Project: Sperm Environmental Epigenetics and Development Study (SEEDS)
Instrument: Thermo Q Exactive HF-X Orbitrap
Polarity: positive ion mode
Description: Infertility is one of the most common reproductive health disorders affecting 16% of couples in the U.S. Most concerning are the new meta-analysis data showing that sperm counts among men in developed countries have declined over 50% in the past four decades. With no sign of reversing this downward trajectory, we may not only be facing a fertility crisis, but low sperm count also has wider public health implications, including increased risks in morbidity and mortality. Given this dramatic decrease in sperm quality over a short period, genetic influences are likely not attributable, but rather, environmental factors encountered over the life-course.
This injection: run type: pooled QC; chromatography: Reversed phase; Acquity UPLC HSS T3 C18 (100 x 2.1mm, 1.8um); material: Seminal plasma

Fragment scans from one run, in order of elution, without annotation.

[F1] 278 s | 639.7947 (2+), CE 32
101.0710=61
105.0653=25
106.0501=41
110.0710=30
129.1022=52
175.0711=37
181.0615=25
193.0822=87
198.0854=17
199.0711=22
216.0987=49
226.1210=18
239.1505=17
240.1350=18
268.0925=20
284.0893=20
303.1291=23
337.1487=32
355.1609=100
383.1587=43
391.1476=19
511.2104=18
578.2632=28
621.7812=20
754.3206=21
853.4047=35
871.4059=19
1086.4846=22

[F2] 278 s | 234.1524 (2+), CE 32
55.0550=4
72.0808=72
85.0297=4
86.0962=8
88.0405=6
110.0716=25
123.0558=5
145.0520=10
156.0771=100
156.1037=7
157.0785=6
171.1499=12
176.0417=7
185.1654=6
188.1299=7
264.0381=4
269.1626=11
282.0538=6
368.2316=6
369.4960=5

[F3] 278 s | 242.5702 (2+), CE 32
70.0289=9
88.0398=17
90.0549=22
104.1078=17
175.0453=8
183.9124=100
184.0486=39
184.5496=14
184.9180=7
185.0487=17
185.5565=14
185.9257=8
190.0497=12
196.9225=16
198.0521=10
201.9223=31
219.9333=6
227.9369=35
228.0232=8
228.9999=26
229.9180=8
234.0605=15
234.5586=10
245.0014=7
281.0531=7
334.0686=9
335.0638=13
395.0840=8

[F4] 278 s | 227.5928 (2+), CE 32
84.0809=11
86.0965=100
90.0547=10
141.1019=10
156.0822=13
160.0925=9
168.9249=23
169.0713=13
170.0802=26
170.5780=9
179.0871=14
182.5772=13
183.0701=8
183.1133=11
183.9123=73
185.9281=21
186.9357=11
191.5840=17
192.9819=10
201.9232=25
203.9373=29
204.5877=8
210.9909=14
213.9223=18
219.0803=35
219.5806=10
227.5943=9
230.0030=20

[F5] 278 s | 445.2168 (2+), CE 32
72.0807=25
72.9291=11
84.0445=100
84.0807=14
86.0964=45
88.0395=25
90.7880=11
101.0719=15
102.0556=21
110.0709=67
129.1023=47
130.0506=35
201.0879=13
201.1229=80
337.1494=16

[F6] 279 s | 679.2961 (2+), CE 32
101.0712=3
102.0552=3
106.0498=2
110.0708=3
124.0391=3
129.1024=4
141.0661=8
159.0764=9
187.0727=5
193.0830=2
216.0997=2
324.0837=3
430.1574=4
478.2792=2
528.7493=12
529.2384=10
583.2657=2
586.2645=10
586.7687=3
626.7752=2
644.2465=3
670.2907=3
670.7932=2
679.2973=100
772.3420=2
851.3655=2
900.3980=3
1171.5182=3

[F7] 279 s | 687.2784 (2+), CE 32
110.0716=50
111.0747=6
129.1020=5
156.0772=4
181.1085=3
235.0818=5
253.0921=19
254.0939=6
270.1098=3
327.1284=4
332.1010=3
349.1245=11
350.1205=7
367.1366=8
368.1350=7
457.1795=7
458.1873=10
465.1403=3
482.1653=12
483.1659=11
536.7339=7
576.3081=3
594.2463=4
669.2427=5
670.2350=5
678.2761=5
687.2742=100
691.3297=3

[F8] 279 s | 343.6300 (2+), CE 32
70.0290=10
86.0960=18
87.0553=63
88.0394=47
110.0714=59
130.0652=59
159.0915=39
170.0613=11
188.0703=30
201.1235=100
229.1183=27
235.0829=11
253.0927=33
263.0795=9
273.5914=12
282.5969=29
283.6037=12
296.5949=17
303.6015=25
305.0937=10
305.5981=59
306.0999=14
312.1129=14
312.6128=10
321.1194=21
326.6039=13
333.0776=15
368.1242=13

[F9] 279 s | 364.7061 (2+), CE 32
70.0653=7
82.0649=3
84.0445=7
86.0964=7
102.0551=5
110.0596=7
112.0871=6
115.0870=3
128.0708=9
166.1140=5
175.1186=4
222.6559=9
230.6354=8
257.1123=3
286.6435=5
287.1787=13
287.6787=4
288.2028=2
299.1588=3
299.6489=3
308.1642=40
308.6653=9
326.1763=2
343.1860=7
343.6884=3
356.1914=4
364.7061=100
427.2754=2

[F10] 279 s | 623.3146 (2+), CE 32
86.0966=56
101.0712=40
110.0713=100
117.0642=11
129.1023=84
130.0508=15
131.1165=14
136.0755=15
140.0689=14
141.7220=11
145.0609=20
157.7593=12
178.3432=12
216.0879=14
619.0502=25
619.3088=20
631.3154=14
687.3679=15
711.3483=17
718.3577=19
740.0390=38
740.3881=26
740.7173=34
741.0573=18

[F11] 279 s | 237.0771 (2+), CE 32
59.2655=1
59.2728=1
73.0469=2
89.0419=1
91.0570=1
107.0518=2
174.9536=1
188.9695=1
192.9635=2
204.9649=2
206.9816=2
207.0319=1
207.0702=3
208.0681=1
218.9805=1
222.9782=4
223.0636=16
223.1147=1
224.0652=3
225.0798=1
237.0792=100
255.0902=1

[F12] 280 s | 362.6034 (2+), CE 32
71.4704=5
86.0964=19
87.0561=5
95.4360=4
110.0710=14
121.0393=9
129.1023=8
130.0656=100
132.0803=8
132.1017=7
158.0460=6
159.0921=67
185.0564=7
188.0706=20
202.5535=19
215.5618=15
231.0619=11
248.0293=5
302.8086=9
353.5969=48
354.1006=14
362.6028=30
387.0778=7
404.0957=6
520.1154=6
538.1306=7
